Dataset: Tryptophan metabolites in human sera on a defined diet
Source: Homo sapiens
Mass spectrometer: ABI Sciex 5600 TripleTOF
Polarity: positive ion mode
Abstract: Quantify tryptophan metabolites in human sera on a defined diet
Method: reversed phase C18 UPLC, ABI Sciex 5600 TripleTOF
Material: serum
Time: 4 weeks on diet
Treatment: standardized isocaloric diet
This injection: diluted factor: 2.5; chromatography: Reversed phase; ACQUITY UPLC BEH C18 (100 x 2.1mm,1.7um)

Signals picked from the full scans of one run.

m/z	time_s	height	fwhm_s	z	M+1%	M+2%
497.399	950	8.9e1	11	-	-	-
329.282	950	8.6e1	21	-	-	-
365.312	950	7.9e1	21	-	-	-
371.209	950	6.9e1	16	-	-	-
341.306	952	5.1e2	14	-	-	-
297.275	952	4.7e2	11	-	-	-
423.303	952	3.8e2	18	-	-	-
337.273	952	1.9e2	21	-	-	-
397.277	952	1.8e2	18	-	-	-
353.219	952	1.8e2	7	-	-	-
235.194	952	8.3e1	60	-	-	-
84.003	952	6.7e1	74	-	-	-
487.398	955	4.6e2	32	-	-	-
382.270	955	1.9e2	34	-	-	-
267.297	955	1.6e2	37	-	-	-
450.415	955	1.5e2	18	-	-	-
313.179	955	1.3e2	14	-	-	-
463.396	955	1.3e2	21	-	-	-
189.183	955	1.1e2	32	-	-	-
253.244	955	1.1e2	18	-	-	-
464.399	955	8.9e1	28	-	-	-
335.255	955	5.7e1	16	-	-	-
375.334	955	5.2e1	18	-	-	-
149.146	957	1.7e2	30	-	-	-
133.112	957	6.9e1	28	-	-	-
105.078	957	6.1e1	21	-	-	-
344.830	957	5.7e1	34	-	-	-
415.324	959	2.6e2	41	-	-	-
427.298	959	1.3e2	30	-	-	-
293.242	959	1.1e2	30	-	-	-
409.431	959	8.6e1	18	-	-	-
198.205	961	4.8e2	25	-	-	-
184.188	961	4.5e2	28	-	-	-
170.170	961	3.4e2	25	-	-	-
159.625	961	3.2e2	34	-	-	-
156.153	961	3.1e2	30	-	-	-
210.207	961	3.0e2	37	-	-	-
238.242	961	1.8e2	32	-	-	-
175.165	961	1.6e2	30	-	-	-
469.136	961	1.6e2	14	-	-	-
361.317	961	7.9e1	30	-	-	-
229.167	961	7.1e1	23	-	-	-
359.356	964	4.5e2	14	-	-	-
465.410	964	2.9e2	21	-	-	-
165.180	964	2.6e2	25	-	-	-
406.386	964	2.5e2	154	-	-	-
196.189	964	1.8e2	34	-	-	-
467.424	964	1.8e2	23	-	-	-
461.380	964	1.5e2	71	-	-	-
437.378	964	1.5e2	7	-	-	-
151.162	964	1.5e2	32	-	-	-
398.885	964	6.8e1	18	-	-	-
67.033	966	6.5e2	94	-	-	-
355.326	966	6.3e2	14	-	-	-
449.416	966	1.9e2	28	-	-	-
173.096	966	1.8e2	55	-	-	-
182.172	966	1.2e2	21	-	-	-
442.352	966	9.6e1	46	-	-	-
168.156	966	8.8e1	21	-	-	-
51.013	966	7.8e1	55	-	-	-
311.182	966	7.5e1	18	-	-	-
331.250	966	6.2e1	16	-	-	-
154.138	966	5.7e1	18	-	-	-
383.359	966	4.9e1	16	-	-	-
355.829	971	1.2e2	30	-	-	-
100.964	971	8.5e1	138	-	-	-
262.177	971	6.9e1	25	-	-	-
115.974	971	6.0e1	23	-	-	-
379.329	973	6.1e2	9	-	-	-
354.295	973	3.7e2	7	-	-	-
429.305	973	2.1e2	18	-	-	-
401.315	973	2.0e2	18	-	-	-
413.829	973	1.4e2	46	-	-	-
391.824	973	1.3e2	21	-	-	-
313.309	973	1.2e2	28	-	-	-
393.258	973	9.3e1	14	-	-	-
435.399	973	9.3e1	64	-	-	-
337.271	973	6.5e1	11	-	-	-
352.360	975	6.6e2	9	1	32	-
374.346	975	5.2e2	9	-	-	-
250.205	975	4.3e2	14	-	-	-
209.175	975	3.6e2	9	-	-	-
193.178	975	2.2e2	9	-	-	-
211.191	975	2.0e2	16	-	-	-
423.822	975	1.3e2	57	-	-	-
92.044	975	9.6e1	51	-	-	-
215.148	975	7.7e1	30	-	-	-
171.117	975	7.4e1	74	-	-	-
463.396	978	1.3e2	18	-	-	-
383.337	978	1.1e2	37	-	-	-
367.341	978	1.0e2	21	-	-	-
54.036	980	2.1e2	28	-	-	-
424.829	980	2.1e2	55	-	-	-
214.202	980	2.0e2	9	-	-	-
406.887	980	1.5e2	41	-	-	-
485.380	980	1.4e2	30	-	-	-
397.800	980	8.2e1	18	-	-	-
221.178	980	7.5e1	39	-	-	-
57.056	980	7.1e1	69	-	-	-
327.292	980	6.6e1	18	-	-	-
